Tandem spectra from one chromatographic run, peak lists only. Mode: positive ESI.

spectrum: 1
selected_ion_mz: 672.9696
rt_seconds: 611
mz: [108.092, 117.096, 157.130, 175.138, 186.129, 351.226, 371.242, 380.249, 389.255, 409.268, 425.266, 438.291, 447.296, 453.290, 467.308, 467.813, 482.316, 483.307, 496.333, 505.338, 518.851, 525.351, 525.852, 554.380, 554.873, 563.366, 583.396, 612.408, 628.397, 652.445, 669.431, 669.932, 670.450, 670.946]
abundance: [2833, 5101, 2138, 3564, 2720, 2401, 2063, 3996, 3790, 3321, 2270, 5234, 2514, 2439, 3096, 2082, 3227, 2702, 4107, 2477, 2439, 5626, 4201, 3152, 2833, 2045, 4388, 2232, 2457, 3414, 9359, 10000, 4258, 2608]

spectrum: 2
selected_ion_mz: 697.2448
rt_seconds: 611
mz: [87.050, 99.087, 108.093, 115.080, 117.097, 133.091, 157.128, 175.138, 177.119, 226.956, 389.256, 402.258, 403.259, 405.246, 417.267, 424.280, 431.285, 438.286, 446.289, 455.295, 467.313, 468.304, 475.306, 490.317, 497.334, 504.325, 526.351, 533.350, 554.369, 554.881, 562.374, 621.433, 678.453, 679.460, 695.452, 695.729]
abundance: [7280, 4912, 5850, 5322, 10000, 6201, 5234, 8975, 3889, 5176, 7515, 6025, 4531, 4124, 5293, 5469, 3860, 3948, 5732, 4912, 4299, 5234, 6113, 3948, 5176, 5791, 5850, 6055, 5439, 4299, 5381, 4006, 3918, 5820, 5498, 5791]

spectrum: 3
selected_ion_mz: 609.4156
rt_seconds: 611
mz: [117.096, 175.135, 216.928, 233.178, 362.832, 609.417]
abundance: [1050, 766, 426, 421, 436, 10000]

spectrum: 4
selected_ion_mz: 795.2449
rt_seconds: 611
mz: [99.087, 117.097, 157.128, 175.138, 186.130, 215.151, 233.179, 389.253, 402.265, 409.271, 431.279, 433.280, 438.291, 447.297, 460.304, 460.808, 467.312, 489.321, 489.825, 496.331, 496.838, 505.335, 518.345, 525.354, 547.360, 554.373, 563.379, 576.382, 605.911, 607.400, 621.421, 665.443, 679.458, 723.485, 737.503, 781.528]
abundance: [4990, 10000, 3923, 8369, 4780, 3972, 5059, 3496, 4448, 5493, 3457, 3628, 7021, 4019, 7334, 3809, 7964, 6455, 3447, 7285, 3201, 3982, 6455, 5112, 4705, 4675, 5391, 3647, 3506, 3228, 3618, 3132, 3286, 4790, 3191, 4390]

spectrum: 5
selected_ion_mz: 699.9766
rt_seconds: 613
mz: [99.088, 115.081, 117.096, 133.093, 157.107, 157.127, 175.137, 381.241, 388.247, 409.267, 424.276, 438.290, 446.289, 447.303, 453.297, 463.293, 467.309, 468.306, 475.810, 482.319, 489.325, 496.332, 505.320, 511.336, 518.343, 533.857, 540.344, 563.362, 569.382, 583.388, 584.375, 591.903, 621.417, 695.458, 698.452, 699.972]
abundance: [870, 860, 1999, 875, 835, 1365, 1431, 769, 774, 835, 1406, 1002, 1806, 1285, 987, 911, 759, 749, 845, 875, 1002, 1037, 784, 1299, 820, 749, 739, 900, 911, 830, 764, 810, 1108, 875, 3459, 10000]

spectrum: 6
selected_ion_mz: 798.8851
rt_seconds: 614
mz: [99.086, 115.081, 117.096, 157.127, 175.138, 186.129, 373.241, 380.250, 389.252, 402.259, 409.271, 431.284, 431.785, 433.284, 438.293, 447.294, 460.305, 467.310, 467.817, 489.325, 489.827, 491.317, 496.335, 496.831, 505.339, 518.345, 518.849, 525.354, 547.365, 554.376, 576.388, 621.419, 679.464, 781.528, 795.547, 798.887]
abundance: [690, 619, 1410, 682, 1191, 780, 605, 687, 675, 689, 1167, 1403, 819, 611, 1286, 1146, 1400, 1586, 670, 1677, 682, 673, 723, 931, 600, 908, 729, 1091, 1107, 958, 823, 729, 1099, 837, 1136, 10000]

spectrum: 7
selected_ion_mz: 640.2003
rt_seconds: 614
mz: [87.051, 108.092, 117.095, 137.112, 184.894, 351.237, 380.746, 389.252, 402.267, 417.271, 424.769, 438.297, 446.284, 447.296, 463.295, 467.309, 489.331, 496.333, 504.320, 505.338, 511.353, 518.348, 525.340, 525.861, 533.358, 563.381, 583.900, 621.410, 636.943, 637.193, 637.437, 637.686, 637.937]
abundance: [3312, 3051, 4047, 2143, 2294, 2575, 2013, 3267, 2533, 1969, 1840, 3421, 2467, 2467, 2446, 3267, 2618, 2726, 2294, 2726, 3421, 4178, 2294, 1904, 1969, 2013, 2164, 1883, 2726, 9608, 10000, 9044, 3139]

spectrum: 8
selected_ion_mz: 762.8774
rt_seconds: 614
mz: [87.050, 99.086, 108.092, 115.081, 117.097, 157.127, 175.137, 186.131, 233.177, 351.225, 371.246, 380.252, 389.251, 409.273, 409.771, 438.296, 438.797, 447.295, 448.300, 467.314, 467.814, 496.332, 496.836, 505.341, 525.355, 525.860, 563.380, 583.397, 621.416, 679.460, 680.468, 721.479, 721.735, 737.498, 738.512, 759.517]
abundance: [3151, 3414, 3660, 3133, 8754, 10000, 8582, 4167, 4238, 2539, 2715, 3924, 5096, 7720, 2976, 5238, 3379, 7264, 2259, 5988, 2784, 6165, 3924, 4694, 4552, 4587, 3835, 2994, 7442, 5395, 3186, 2311, 3817, 8212, 3257, 2923]

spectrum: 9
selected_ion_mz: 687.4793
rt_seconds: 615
mz: [87.054, 99.086, 108.092, 115.082, 117.096, 133.092, 175.139, 186.129, 233.178, 402.260, 403.249, 405.253, 409.266, 438.291, 446.288, 447.294, 453.297, 467.813, 475.311, 477.313, 491.319, 496.334, 504.328, 505.343, 511.842, 533.352, 535.346, 584.390, 613.906, 673.963, 684.478, 684.724, 684.969, 685.218, 685.462, 685.961]
abundance: [3464, 4128, 4692, 3440, 8057, 3293, 7544, 4817, 3857, 3267, 4497, 3242, 3489, 3464, 3145, 3047, 4153, 3120, 7568, 3047, 3193, 5234, 5381, 5234, 3391, 4668, 3318, 4202, 3218, 4299, 3955, 5503, 10000, 6807, 5747, 3145]

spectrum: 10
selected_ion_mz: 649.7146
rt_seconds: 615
mz: [117.097, 175.140, 380.248, 381.246, 389.252, 391.232, 409.268, 410.262, 431.290, 438.292, 438.801, 439.292, 447.296, 449.271, 467.311, 467.815, 468.309, 475.303, 496.333, 497.320, 505.335, 525.359, 526.347, 526.842, 545.368, 547.364, 554.377, 554.880, 563.381, 583.894, 612.412, 612.915, 621.424, 623.408, 647.434]
abundance: [4688, 4558, 4043, 5098, 3655, 3613, 8818, 3806, 3547, 7417, 4473, 5806, 5269, 3872, 7935, 5957, 5508, 4106, 10000, 5161, 3398, 4431, 5332, 3828, 3247, 3462, 7568, 3828, 3655, 3440, 4409, 4214, 5010, 4324, 8667]

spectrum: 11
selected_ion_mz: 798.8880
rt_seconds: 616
mz: [99.086, 117.095, 157.128, 175.139, 233.180, 313.199, 371.246, 373.242, 380.253, 402.263, 409.271, 431.285, 433.279, 438.291, 447.296, 460.304, 460.806, 467.314, 467.814, 489.324, 489.828, 496.332, 505.339, 518.345, 518.848, 525.353, 547.365, 554.375, 576.387, 665.452, 679.460, 723.486, 737.505, 781.529, 795.545, 798.888]
abundance: [751, 692, 825, 643, 679, 693, 623, 601, 806, 905, 772, 1244, 693, 1116, 668, 1225, 664, 1177, 613, 1224, 787, 916, 933, 1202, 767, 1066, 1035, 656, 811, 593, 648, 587, 987, 732, 706, 10000]

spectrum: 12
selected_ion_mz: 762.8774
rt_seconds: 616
mz: [87.050, 99.086, 108.091, 115.081, 117.097, 137.114, 157.128, 175.139, 186.128, 226.956, 233.180, 313.202, 331.214, 351.232, 380.245, 389.260, 409.266, 409.771, 438.292, 438.798, 447.295, 467.284, 467.312, 496.332, 496.827, 505.332, 525.351, 525.863, 563.379, 621.422, 622.428, 679.459, 721.492, 737.510, 738.501, 747.508]
abundance: [3488, 3466, 3862, 4782, 10000, 2881, 2527, 8726, 3570, 2380, 7101, 2298, 3654, 3028, 3257, 3948, 6786, 2861, 6829, 2736, 8289, 2652, 4928, 4596, 2652, 3529, 3216, 3905, 4656, 5054, 2652, 5347, 2611, 5408, 3006, 2423]

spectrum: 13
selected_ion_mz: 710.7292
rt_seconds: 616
mz: [99.086, 117.097, 157.129, 175.139, 186.129, 233.184, 380.249, 389.250, 402.259, 403.248, 409.267, 410.263, 417.264, 424.276, 431.284, 438.292, 438.799, 447.291, 467.311, 468.305, 482.313, 496.331, 496.827, 505.338, 525.352, 554.370, 555.366, 576.394, 583.399, 612.414, 614.395, 621.421, 642.436, 679.459, 707.464, 710.735]
abundance: [662, 1213, 772, 892, 1040, 887, 781, 1006, 872, 734, 949, 690, 700, 925, 806, 1266, 806, 1194, 1400, 709, 916, 978, 791, 676, 1309, 1227, 719, 834, 1448, 695, 901, 772, 685, 844, 662, 10000]

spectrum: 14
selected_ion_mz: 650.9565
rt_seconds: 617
mz: [87.049, 117.098, 157.128, 175.137, 351.228, 380.252, 381.243, 389.252, 402.264, 409.265, 438.289, 438.797, 439.278, 447.301, 449.273, 460.300, 467.311, 467.813, 468.308, 489.322, 496.329, 497.324, 505.334, 525.356, 554.375, 554.871, 555.364, 565.355, 583.388, 583.901, 612.420, 612.925, 621.415, 623.408, 647.436, 649.414]
abundance: [4678, 5935, 3903, 5027, 4705, 9649, 4572, 8342, 5749, 10000, 4731, 7779, 7566, 8501, 5348, 4224, 6015, 6147, 6363, 4304, 6389, 5053, 3849, 7725, 5613, 3982, 3717, 3796, 6764, 5855, 5507, 4009, 5292, 5322, 7082, 4625]

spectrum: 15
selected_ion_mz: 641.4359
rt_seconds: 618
mz: [87.051, 108.091, 117.096, 157.128, 175.138, 216.925, 233.181, 389.249, 390.866, 409.268, 417.267, 419.266, 431.286, 438.292, 447.298, 453.299, 460.309, 460.817, 467.314, 467.816, 475.310, 489.332, 496.326, 496.834, 505.337, 525.347, 533.349, 533.858, 547.363, 554.373, 554.866, 563.373, 583.397, 583.895, 637.410, 641.435]
abundance: [483, 555, 1218, 876, 505, 451, 821, 903, 456, 731, 596, 469, 618, 1250, 546, 487, 492, 469, 578, 532, 560, 510, 677, 767, 605, 479, 564, 537, 948, 1218, 618, 555, 609, 573, 596, 10000]

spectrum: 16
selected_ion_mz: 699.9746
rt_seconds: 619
mz: [87.051, 99.087, 115.081, 117.097, 133.092, 157.129, 175.136, 226.959, 233.180, 313.200, 371.243, 389.256, 402.262, 409.272, 438.292, 438.792, 447.289, 453.302, 460.305, 467.315, 467.815, 489.321, 496.330, 504.329, 505.331, 525.359, 555.371, 563.372, 569.386, 576.382, 583.395, 621.417, 621.909, 641.439, 698.451, 699.975]
abundance: [1087, 815, 1083, 1875, 1194, 909, 811, 1021, 989, 1181, 860, 954, 1060, 829, 882, 807, 1408, 905, 935, 1016, 793, 820, 1065, 820, 1096, 1185, 815, 1492, 851, 807, 1021, 793, 811, 838, 2967, 10000]

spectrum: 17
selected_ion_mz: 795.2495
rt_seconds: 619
mz: [99.086, 115.081, 117.098, 157.128, 175.138, 179.122, 186.130, 233.181, 373.244, 380.250, 389.253, 402.267, 409.270, 431.284, 438.295, 447.301, 460.302, 467.316, 467.812, 489.328, 489.825, 491.323, 496.335, 518.350, 518.851, 525.353, 554.374, 563.386, 607.411, 679.462, 723.486, 781.525, 791.536, 792.037, 792.539, 793.492]
abundance: [5059, 5469, 10000, 4678, 6494, 3733, 5908, 3960, 4438, 4114, 4270, 6074, 5635, 7715, 6270, 5933, 7271, 7441, 4006, 6748, 3696, 3840, 6880, 6162, 4163, 5215, 3577, 4377, 3899, 5356, 3972, 5444, 4917, 9570, 4785, 4080]

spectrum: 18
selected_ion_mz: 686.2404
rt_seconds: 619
mz: [117.097, 133.091, 157.128, 175.141, 187.120, 233.180, 371.240, 388.245, 389.252, 409.270, 419.261, 424.285, 438.291, 439.281, 445.292, 446.287, 449.272, 453.295, 467.313, 468.313, 475.316, 477.303, 482.315, 489.320, 496.832, 525.357, 533.353, 540.360, 555.869, 563.374, 584.895, 591.396, 641.444, 649.937, 679.458, 683.448]
abundance: [10000, 3240, 7793, 4531, 3240, 4976, 3474, 3591, 5117, 4836, 4436, 4578, 4719, 4460, 4131, 4365, 3311, 3521, 4907, 3262, 4929, 3215, 4507, 3826, 4883, 3708, 5703, 4365, 4038, 3474, 3403, 3733, 3616, 3357, 3708, 3403]

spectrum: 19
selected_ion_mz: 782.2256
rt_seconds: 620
mz: [87.050, 99.086, 115.081, 117.097, 157.110, 157.127, 175.138, 186.128, 233.179, 313.203, 351.230, 371.245, 380.252, 389.253, 409.270, 409.774, 438.292, 438.793, 447.295, 467.312, 467.812, 496.334, 496.835, 505.338, 525.352, 525.856, 554.373, 554.876, 563.379, 583.397, 583.898, 612.918, 621.418, 679.461, 737.505, 738.507]
abundance: [3291, 3616, 2742, 9419, 3264, 3562, 6372, 3774, 4062, 3157, 2756, 2805, 5142, 5859, 7495, 2981, 8882, 4331, 7036, 9658, 4089, 10000, 4614, 6709, 7451, 4026, 5039, 2900, 6016, 4617, 2903, 3091, 6489, 8008, 7896, 3633]

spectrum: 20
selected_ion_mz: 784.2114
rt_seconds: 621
mz: [115.081, 117.097, 157.109, 157.127, 175.137, 186.129, 233.181, 351.229, 371.245, 380.250, 389.253, 409.270, 409.771, 438.291, 438.794, 447.296, 467.313, 467.814, 496.333, 496.835, 505.338, 525.355, 525.856, 554.373, 554.873, 563.377, 583.395, 583.897, 612.417, 612.917, 621.420, 679.462, 680.469, 737.502, 738.504, 784.211]
abundance: [594, 1394, 572, 893, 844, 997, 561, 749, 609, 1501, 1005, 1488, 874, 2492, 1139, 1220, 2324, 1340, 2118, 1145, 1190, 1953, 967, 1406, 952, 1204, 875, 706, 740, 588, 1133, 1359, 659, 1409, 585, 10000]

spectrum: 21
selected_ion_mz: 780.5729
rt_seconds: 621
mz: [115.081, 117.097, 157.109, 157.128, 175.138, 186.129, 215.151, 233.179, 313.203, 351.227, 380.249, 389.255, 409.272, 409.772, 438.291, 438.793, 447.295, 467.312, 467.814, 496.332, 496.835, 505.337, 525.355, 525.857, 554.372, 554.876, 563.379, 583.397, 583.898, 612.415, 612.923, 621.419, 679.463, 680.466, 737.501, 738.502]
abundance: [2279, 6636, 2563, 2849, 4465, 3247, 2214, 4180, 2573, 2588, 4907, 5107, 6035, 2974, 9468, 3999, 5435, 10000, 4521, 7139, 4041, 5273, 6973, 4290, 4883, 3906, 4692, 4778, 2764, 3215, 2281, 4814, 6143, 2368, 6812, 2181]

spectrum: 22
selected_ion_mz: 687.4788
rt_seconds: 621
mz: [87.051, 99.086, 115.082, 117.096, 133.091, 157.130, 175.138, 233.179, 291.222, 381.243, 389.252, 402.268, 425.261, 438.293, 439.281, 447.292, 453.301, 463.286, 467.314, 482.820, 496.833, 504.335, 511.348, 526.350, 533.344, 569.379, 583.394, 584.382, 607.405, 620.404, 679.477, 684.451, 684.717, 684.955, 685.230, 685.965]
abundance: [4143, 6572, 3911, 10000, 6831, 4722, 5903, 4700, 3704, 3450, 3750, 4028, 3518, 4167, 3772, 4050, 5068, 3264, 4561, 4421, 3564, 3635, 3911, 3450, 4189, 3589, 5532, 3564, 3403, 3564, 3796, 3472, 5464, 4004, 4214, 3728]

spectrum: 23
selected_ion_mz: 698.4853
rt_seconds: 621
mz: [87.052, 99.087, 108.092, 115.081, 117.095, 133.092, 137.112, 157.126, 175.139, 226.956, 233.177, 313.203, 409.267, 418.266, 431.285, 438.288, 447.289, 460.307, 467.306, 496.329, 496.837, 505.336, 525.355, 533.346, 547.371, 554.369, 563.376, 583.899, 584.395, 598.395, 612.431, 620.912, 621.416, 641.440, 677.715, 679.450]
abundance: [5061, 3362, 3833, 6786, 7545, 4675, 3135, 3320, 10000, 3545, 6230, 3034, 5576, 3730, 4675, 5430, 3957, 4018, 5576, 6518, 3013, 3957, 5166, 3403, 4018, 3608, 4610, 4221, 2953, 3853, 3998, 3135, 3730, 3588, 3013, 4286]

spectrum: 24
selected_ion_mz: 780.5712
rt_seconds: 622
mz: [99.086, 115.081, 117.097, 157.112, 157.124, 175.137, 186.130, 215.150, 233.179, 351.229, 380.248, 380.752, 389.254, 409.270, 409.773, 438.290, 438.792, 447.295, 467.311, 467.815, 496.333, 496.835, 505.336, 525.352, 525.856, 554.375, 554.878, 563.376, 583.395, 583.896, 612.415, 621.419, 641.436, 679.461, 737.501, 738.508]
abundance: [3445, 2322, 6787, 2734, 3491, 5649, 4419, 2664, 3428, 3127, 5635, 2223, 5269, 8320, 3396, 10000, 4453, 6738, 9263, 5547, 8799, 4380, 7217, 7651, 4841, 6875, 2944, 5239, 4485, 2976, 3499, 5439, 2424, 6353, 6533, 2505]

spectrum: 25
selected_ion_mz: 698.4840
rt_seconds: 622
mz: [87.051, 108.092, 115.083, 117.096, 144.082, 157.127, 175.138, 226.955, 233.179, 389.250, 405.247, 409.268, 433.280, 438.285, 446.291, 447.292, 453.296, 467.307, 475.302, 489.327, 496.332, 496.836, 505.335, 518.343, 525.350, 563.358, 583.398, 583.895, 592.388, 612.425, 621.414, 641.444, 649.420, 677.964, 679.456, 695.459]
abundance: [4528, 3903, 5758, 10000, 3506, 3194, 6866, 5363, 2985, 5824, 3298, 5718, 4091, 7828, 4111, 5426, 4235, 3548, 4446, 3484, 5071, 4925, 4131, 3777, 3484, 5111, 3214, 3340, 3672, 4027, 4925, 4382, 3422, 3777, 4466, 3422]

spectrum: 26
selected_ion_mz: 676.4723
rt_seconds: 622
mz: [115.083, 117.098, 157.129, 175.136, 233.180, 388.243, 389.257, 409.270, 424.278, 438.292, 438.798, 447.291, 467.311, 475.307, 482.318, 490.316, 496.336, 504.834, 505.334, 525.351, 547.354, 569.375, 583.374, 583.896, 591.889, 605.396, 620.419, 621.429, 663.445, 673.457, 673.709, 673.959, 674.210, 674.456, 674.714]
abundance: [2052, 4587, 2537, 2068, 2278, 1971, 2117, 2585, 2036, 2294, 2052, 2197, 2164, 2117, 1954, 2117, 2229, 2052, 3167, 1954, 2148, 1971, 2181, 1938, 2181, 2084, 2795, 2084, 2617, 8579, 8936, 9756, 10000, 5444, 3149]

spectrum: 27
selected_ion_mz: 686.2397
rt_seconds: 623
mz: [99.088, 108.093, 115.080, 117.097, 157.127, 175.137, 226.957, 233.179, 395.256, 402.256, 403.249, 419.264, 424.273, 431.286, 435.295, 438.293, 446.288, 447.295, 454.286, 460.306, 467.317, 468.308, 475.312, 496.330, 496.833, 497.324, 519.338, 526.341, 540.360, 547.367, 554.370, 555.361, 562.374, 591.392, 595.368, 679.454]
abundance: [4880, 5713, 6543, 10000, 7910, 8901, 6006, 6567, 4504, 5391, 4182, 5977, 4397, 4102, 4290, 5684, 6191, 4209, 4263, 5391, 6758, 4961, 4666, 8071, 5630, 4504, 4236, 4128, 4451, 6353, 5630, 4209, 5444, 4827, 4451, 5977]

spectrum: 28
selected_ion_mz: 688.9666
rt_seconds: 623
mz: [87.050, 99.086, 117.096, 157.107, 175.137, 186.131, 233.179, 255.163, 389.255, 409.266, 424.274, 432.283, 445.279, 447.295, 453.297, 461.295, 467.310, 482.317, 496.331, 525.360, 526.348, 533.350, 554.364, 563.379, 569.381, 570.377, 576.390, 577.385, 583.390, 598.396, 605.409, 613.418, 621.410, 628.411, 679.462, 688.966]
abundance: [633, 967, 1581, 657, 890, 797, 660, 649, 645, 804, 886, 695, 645, 727, 816, 715, 952, 859, 925, 1111, 649, 890, 738, 777, 699, 672, 793, 719, 629, 653, 921, 653, 699, 964, 649, 10000]

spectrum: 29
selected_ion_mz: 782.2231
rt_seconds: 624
mz: [87.051, 99.087, 115.081, 117.096, 157.110, 157.128, 175.138, 186.129, 215.149, 233.180, 351.229, 380.249, 389.255, 409.271, 409.770, 438.291, 438.794, 447.295, 467.312, 467.812, 496.332, 496.836, 505.335, 525.354, 525.854, 554.375, 554.879, 563.379, 583.398, 612.417, 621.420, 622.422, 679.460, 680.466, 737.502, 738.503]
abundance: [2384, 3245, 2632, 7534, 2644, 3796, 6367, 4180, 3335, 3979, 2358, 5581, 6621, 6504, 3181, 10000, 3621, 7158, 8862, 3860, 8618, 4436, 7178, 7329, 4380, 5713, 3411, 4883, 4697, 3608, 5986, 2476, 6284, 2744, 5771, 3318]

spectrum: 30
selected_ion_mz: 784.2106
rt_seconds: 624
mz: [99.087, 117.097, 157.108, 157.127, 175.138, 186.130, 215.152, 233.180, 313.201, 351.229, 371.244, 380.250, 389.254, 409.270, 409.772, 438.291, 438.793, 447.296, 467.311, 467.815, 496.334, 496.835, 505.336, 525.354, 525.853, 554.376, 554.876, 563.380, 583.396, 583.897, 612.415, 612.915, 621.420, 679.463, 737.500, 784.211]
abundance: [561, 1207, 555, 643, 935, 771, 560, 609, 560, 578, 553, 1176, 1043, 2018, 880, 1913, 989, 1338, 2305, 1303, 2001, 1255, 1307, 1611, 973, 1174, 1007, 867, 1153, 728, 834, 609, 1168, 1229, 1308, 10000]

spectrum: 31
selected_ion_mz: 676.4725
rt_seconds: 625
mz: [87.053, 99.089, 115.083, 117.097, 157.127, 175.138, 216.928, 291.222, 395.250, 402.257, 409.274, 417.268, 431.281, 432.282, 435.279, 438.295, 446.296, 461.300, 482.316, 489.328, 496.323, 504.323, 525.359, 554.371, 562.371, 576.387, 577.380, 591.403, 598.899, 649.434, 673.460, 673.714, 673.956, 674.207, 674.463, 674.717]
abundance: [1777, 2396, 2493, 5659, 2039, 4312, 1832, 1846, 2177, 1721, 2878, 3181, 2507, 1874, 1721, 2190, 1874, 2148, 1984, 2549, 2576, 2866, 1914, 2783, 2286, 1804, 1791, 1901, 1914, 2148, 5991, 9644, 10000, 5537, 5029, 1791]

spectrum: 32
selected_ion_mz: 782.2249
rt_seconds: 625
mz: [99.086, 115.081, 117.096, 157.127, 175.138, 186.129, 215.150, 233.179, 244.172, 313.203, 380.250, 389.254, 409.271, 409.772, 438.291, 438.792, 447.295, 467.313, 467.812, 496.331, 496.837, 505.336, 525.354, 525.852, 554.373, 554.875, 563.377, 583.396, 583.897, 612.416, 621.420, 622.425, 679.459, 680.464, 737.506, 738.507]
abundance: [3127, 2681, 8984, 3813, 6226, 5288, 2893, 4941, 2184, 2318, 3840, 4834, 7017, 3232, 9268, 4304, 6318, 10000, 3357, 8438, 3792, 6460, 7676, 4922, 5610, 3662, 5513, 4783, 2483, 2644, 4690, 2440, 6333, 2622, 6221, 2260]

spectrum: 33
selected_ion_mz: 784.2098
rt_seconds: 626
mz: [99.087, 117.097, 157.108, 157.127, 175.138, 186.130, 233.179, 313.201, 371.244, 380.249, 389.254, 409.270, 409.770, 438.290, 438.792, 447.295, 467.312, 467.813, 496.332, 496.833, 505.337, 525.352, 525.855, 554.375, 554.878, 563.379, 583.396, 583.895, 612.416, 621.423, 641.437, 679.460, 680.466, 737.502, 738.505, 784.212]
abundance: [506, 1296, 517, 619, 830, 816, 685, 495, 459, 985, 998, 1813, 702, 1965, 1063, 1242, 2365, 1103, 1902, 1057, 1175, 1368, 940, 1409, 832, 962, 956, 709, 661, 1108, 510, 1098, 457, 1466, 692, 10000]

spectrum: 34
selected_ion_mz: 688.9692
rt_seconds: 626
mz: [117.097, 133.090, 175.137, 186.128, 233.179, 313.202, 395.255, 402.267, 424.274, 431.283, 438.288, 447.297, 453.299, 460.805, 467.313, 467.816, 482.319, 483.317, 489.320, 496.332, 504.335, 505.340, 511.340, 525.351, 540.357, 541.351, 547.361, 554.374, 555.372, 576.384, 583.391, 612.412, 628.418, 657.444, 679.456, 688.968]
abundance: [1979, 1157, 1611, 920, 786, 825, 762, 873, 1047, 822, 742, 806, 1023, 742, 1133, 750, 1094, 912, 999, 1034, 1078, 849, 766, 1453, 975, 877, 798, 1295, 928, 742, 928, 770, 782, 746, 790, 10000]

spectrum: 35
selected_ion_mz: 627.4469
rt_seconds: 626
mz: [90.984, 117.095, 158.970, 175.137, 186.128, 216.927, 226.956, 233.177, 371.239, 380.247, 389.258, 409.259, 429.278, 438.296, 447.298, 516.346, 525.350, 525.853, 554.881, 563.379, 603.407, 621.428, 622.429, 625.310, 625.404]
abundance: [2856, 10000, 7080, 7969, 3618, 4158, 6475, 2888, 4824, 7173, 9902, 3936, 3047, 3809, 6699, 3713, 3713, 3364, 3047, 4062, 3237, 3142, 3079, 5903, 4189]

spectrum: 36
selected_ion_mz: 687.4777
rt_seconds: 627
mz: [87.052, 99.086, 108.092, 115.080, 117.098, 157.128, 175.137, 380.250, 409.271, 409.776, 417.273, 419.264, 424.269, 431.287, 438.292, 446.287, 447.296, 453.298, 460.292, 467.310, 489.321, 496.835, 497.324, 505.332, 518.346, 518.844, 519.335, 525.355, 525.854, 554.376, 562.371, 598.402, 599.888, 679.461, 680.465, 684.707]
abundance: [3425, 3206, 3279, 3389, 10000, 3789, 7104, 4263, 4299, 4753, 3843, 3242, 3169, 3333, 6084, 3115, 3862, 5664, 3132, 4517, 3115, 3352, 3552, 3406, 3115, 3389, 4226, 3315, 7612, 4172, 4153, 3552, 3916, 3916, 3152, 3115]

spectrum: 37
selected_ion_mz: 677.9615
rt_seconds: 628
mz: [117.096, 133.091, 175.137, 395.253, 409.268, 417.266, 431.278, 438.291, 446.293, 447.303, 453.297, 461.295, 467.303, 467.814, 468.311, 489.312, 490.309, 496.831, 518.340, 519.331, 525.347, 547.365, 548.355, 554.375, 563.378, 569.379, 606.402, 621.416, 627.425, 675.457, 675.953, 677.958]
abundance: [1876, 636, 1094, 620, 925, 845, 762, 1264, 743, 735, 668, 656, 909, 711, 715, 656, 873, 774, 596, 624, 976, 672, 715, 731, 668, 842, 818, 754, 691, 1441, 672, 10000]

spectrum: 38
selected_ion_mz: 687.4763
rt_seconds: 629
mz: [99.088, 108.093, 115.080, 117.097, 157.128, 175.139, 233.178, 380.246, 409.270, 409.768, 431.281, 438.291, 446.286, 447.295, 453.295, 454.285, 460.303, 467.307, 467.812, 468.294, 489.326, 490.320, 496.333, 505.340, 511.333, 525.354, 548.355, 554.373, 554.875, 563.376, 569.379, 577.390, 583.395, 612.416, 641.437, 679.459]
abundance: [2914, 6633, 4682, 10000, 4605, 8432, 4667, 3892, 5504, 3750, 3440, 3812, 3426, 4357, 2961, 3830, 4169, 5628, 2961, 3582, 4248, 2914, 2992, 4107, 2867, 6374, 3178, 4758, 3797, 3364, 2961, 3178, 3411, 3022, 3673, 5318]

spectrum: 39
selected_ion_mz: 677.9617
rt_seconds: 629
mz: [117.097, 157.129, 313.207, 366.232, 409.269, 432.267, 438.292, 446.287, 447.297, 460.301, 461.294, 467.311, 489.322, 496.324, 497.319, 511.336, 525.353, 525.855, 540.359, 562.376, 569.381, 577.378, 583.893, 591.397, 612.411, 641.437, 675.449, 675.960, 677.960]
abundance: [778, 798, 676, 653, 695, 787, 1292, 760, 1128, 828, 718, 987, 1246, 847, 763, 862, 1178, 661, 684, 1007, 725, 684, 619, 688, 752, 737, 801, 756, 10000]

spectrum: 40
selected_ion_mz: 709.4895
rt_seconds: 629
mz: [115.083, 117.097, 157.128, 175.139, 177.119, 233.173, 389.251, 409.265, 438.292, 447.289, 467.314, 467.809, 495.326, 496.336, 496.827, 505.331, 513.999, 519.337, 525.351, 525.855, 526.345, 554.372, 563.380, 583.895, 612.915, 614.390, 614.898, 621.415, 641.436, 672.442, 679.457, 688.971, 689.216, 699.475, 706.802, 707.461]
abundance: [3832, 10000, 3883, 7401, 3307, 3307, 3857, 3832, 6689, 3594, 5167, 3701, 3018, 6191, 3096, 3908, 3253, 3543, 4646, 4722, 3647, 5403, 4148, 4696, 3149, 3779, 3647, 3832, 4513, 4148, 7816, 7664, 3752, 3674, 3489, 4566]

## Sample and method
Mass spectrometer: impact
Run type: pooled QC
Method: LC-MS C18 positive ESI, maXis Impact
MassIVE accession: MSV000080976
